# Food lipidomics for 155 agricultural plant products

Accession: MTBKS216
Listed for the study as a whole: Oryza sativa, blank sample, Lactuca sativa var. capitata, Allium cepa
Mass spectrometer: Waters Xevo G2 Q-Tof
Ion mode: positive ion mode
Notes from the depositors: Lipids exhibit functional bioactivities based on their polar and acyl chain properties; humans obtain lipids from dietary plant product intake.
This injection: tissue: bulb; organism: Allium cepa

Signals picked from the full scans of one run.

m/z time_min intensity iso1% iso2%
1000.859 8.07 3.5e2 - -
711.480 8.07 3.2e2 - -
111.092 8.07 2.8e2 - -
338.345 8.08 4.4e2 - -
710.458 8.08 3.6e2 - -
695.457 8.08 3.2e2 - -
207.158 8.11 4.4e2 - -
849.782 8.11 3.1e2 - -
130.050 8.11 3.4e2 - -
822.772 8.11 2.9e2 - -
188.955 8.12 7.3e2 - -
1144.892 8.12 6.1e2 - -
573.489 8.12 3.6e2 54 -
851.694 8.12 4.3e2 - -
1069.348 8.12 4.1e2 - -
889.772 8.12 3.8e2 - -
849.755 8.12 3.4e2 78 -
760.597 8.12 2.9e2 - -
1070.360 8.13 4.9e2 - -
682.640 8.13 7.3e2 - -
1144.956 8.13 3.7e2 - -
821.722 8.13 3.3e2 - -
129.101 8.13 3.0e2 - -
784.592 8.13 3.0e2 - -
149.022 8.13 7.1e2 - -
809.737 8.13 6.5e2 - -
712.507 8.13 6.3e2 - -
392.288 8.13 5.1e2 - -
338.342 8.13 4.0e2 - -
709.671 8.13 3.2e2 - -
810.757 8.13 3.0e2 - -
1071.344 8.13 2.9e2 - -
1123.918 8.14 8.0e2 - -
338.345 8.14 5.5e2 - -
199.167 8.14 3.2e2 - -
872.570 8.14 8.0e2 - -
1139.980 8.14 7.7e2 - -
171.151 8.14 4.4e2 - -
910.779 8.14 3.7e2 - -
889.778 8.15 4.7e2 - -
894.718 8.16 5.4e2 - -
888.799 8.16 4.0e2 - -
1124.965 8.17 7.1e2 - -
849.766 8.17 2.8e2 - -
946.806 8.18 6.7e2 - -
960.816 8.18 5.8e2 - -
943.830 8.19 7.3e2 - -
710.475 8.19 6.1e2 - -
1002.897 8.19 4.7e2 - -
946.794 8.19 3.4e2 - -
1002.857 8.20 9.3e2 - -
916.816 8.20 8.0e2 - -
690.505 8.20 6.2e2 - -
879.749 8.20 4.8e2 - -
1003.875 8.20 4.8e2 - -
895.728 8.20 3.2e2 - -
139.122 8.20 3.0e2 - -
716.529 8.21 5.9e2 - -
712.494 8.21 4.5e2 - -
886.793 8.22 9.3e2 - -
689.493 8.22 6.4e2 - -
960.833 8.22 5.4e2 56 -
693.463 8.22 3.1e2 - -
689.512 8.24 6.2e2 - -
972.839 8.24 5.6e2 - -
988.984 8.24 4.1e2 - -
970.831 8.24 2.9e2 - -
968.822 8.25 8.0e2 - -
149.933 8.25 7.8e2 - -
383.332 8.25 6.1e2 - -
956.816 8.25 4.8e2 - -
693.451 8.25 4.5e2 - -
365.319 8.25 3.3e2 - -
989.884 8.25 3.2e2 - -
1015.864 8.26 9.7e2 - -
920.733 8.26 7.3e2 - -
987.854 8.26 7.0e2 - -
881.754 8.26 4.2e2 - -
968.864 8.26 3.2e2 - -
147.928 8.28 9.6e2 - -
1028.879 8.28 7.6e2 - -
973.832 8.28 4.6e2 - -
710.494 8.28 3.4e2 - -
797.735 8.29 7.1e2 56 -
954.822 8.29 5.8e2 70 -
986.856 8.30 5.2e2 - -
695.440 8.30 3.3e2 - -
875.794 8.30 3.0e2 - -
863.805 8.32 4.3e2 - -
691.508 8.32 3.3e2 - -
149.026 8.33 6.9e2 - -
834.735 8.33 3.1e2 - -
865.736 8.33 3.0e2 - -
694.460 8.34 3.9e2 - -
167.038 8.34 3.0e2 - -
149.022 8.35 9.2e2 - -
823.754 8.35 8.7e2 - -
167.030 8.35 7.3e2 - -
965.814 8.35 4.4e2 - -
689.517 8.35 4.3e2 - -
130.045 8.35 3.0e2 - -
714.518 8.36 4.5e2 - -
965.833 8.36 4.5e2 - -
864.775 8.36 3.8e2 - -
427.381 8.36 3.5e2 - -
1016.894 8.38 4.1e2 - -
279.166 8.38 2.8e2 - -
988.974 8.39 4.9e2 - -
714.490 8.40 5.2e2 - -
671.462 8.40 4.6e2 - -
338.342 8.40 3.6e2 - -
279.163 8.41 4.3e2 - -
129.102 8.41 3.6e2 - -
693.452 8.41 4.9e2 - -
892.776 8.41 4.2e2 - -
907.710 8.41 4.1e2 - -
913.809 8.41 3.0e2 - -
149.023 8.42 7.8e2 - -
871.551 8.42 4.9e2 - -
925.814 8.42 4.9e2 - -
810.752 8.43 9.5e2 - -
851.775 8.43 7.1e2 - -
1003.867 8.43 3.8e2 - -
575.503 8.43 3.4e2 - -
891.832 8.43 2.9e2 - -
111.094 8.43 2.8e2 - -
863.786 8.44 6.0e2 - -
869.699 8.44 3.6e2 - -
875.785 8.44 8.5e2 - -
853.735 8.44 7.7e2 40 -
710.467 8.44 4.9e2 - -
851.799 8.44 6.9e2 - -
978.859 8.44 4.0e2 - -
690.505 8.45 5.6e2 - -
689.500 8.45 4.1e2 - -
811.760 8.46 6.7e2 - -
862.775 8.46 3.7e2 - -
918.811 8.47 8.0e2 35 -
913.813 8.47 6.2e2 - -
573.493 8.47 6.1e2 - -
338.340 8.47 4.1e2 - -
167.034 8.49 4.7e2 - -
111.090 8.50 3.8e2 - -
712.499 8.51 5.6e2 - -
338.351 8.51 3.1e2 - -
689.515 8.51 3.0e2 - -
392.289 8.51 2.9e2 - -
944.826 8.51 9.4e2 - -
888.805 8.51 9.4e2 - -
688.477 8.51 7.8e2 51 -
948.812 8.51 5.9e2 - -
946.836 8.51 3.9e2 - -
871.583 8.51 3.4e2 73 34
962.841 8.52 6.3e2 71 -
931.800 8.52 5.8e2 - -
392.269 8.52 3.6e2 - -
838.797 8.52 2.8e2 - -
896.724 8.53 8.9e2 - -
991.885 8.53 8.7e2 45 16
573.484 8.53 3.4e2 - -
149.937 8.55 4.8e2 - -
811.762 8.55 4.6e2 - -
837.785 8.56 5.9e2 - -
923.723 8.56 4.8e2 - -
1006.881 8.56 3.0e2 - -
904.801 8.59 9.6e2 - -
914.809 8.59 6.4e2 - -
1016.902 8.59 6.3e2 - -
171.149 8.59 5.5e2 - -
689.501 8.59 4.0e2 - -
149.016 8.59 3.3e2 - -
1017.892 8.61 4.9e2 - -
695.469 8.61 3.5e2 - -
971.837 8.61 3.2e2 - -
836.792 8.63 5.7e2 - -
1030.898 8.63 5.2e2 - -
784.577 8.63 3.0e2 - -
714.503 8.63 2.8e2 - -
825.783 8.64 2.9e2 - -
864.796 8.65 5.8e2 - -
688.504 8.66 9.0e2 - -
694.433 8.66 4.6e2 - -
199.171 8.67 4.6e2 - -
711.479 8.67 4.0e2 - -
931.786 8.67 7.4e2 - -
171.143 8.67 4.4e2 - -
969.849 8.67 4.2e2 - -
891.800 8.67 3.7e2 - -
690.511 8.67 8.6e2 39 -
905.822 8.68 4.4e2 - -
392.285 8.68 3.8e2 - -
693.445 8.68 6.3e2 - -
338.344 8.68 5.4e2 - -
427.377 8.68 4.2e2 - -
118.086 8.69 3.8e2 - -
671.457 8.69 3.7e2 - -
167.035 8.69 3.3e2 - -
904.824 8.69 5.7e2 - -
902.822 8.70 8.0e2 - -
689.491 8.70 6.9e2 - -
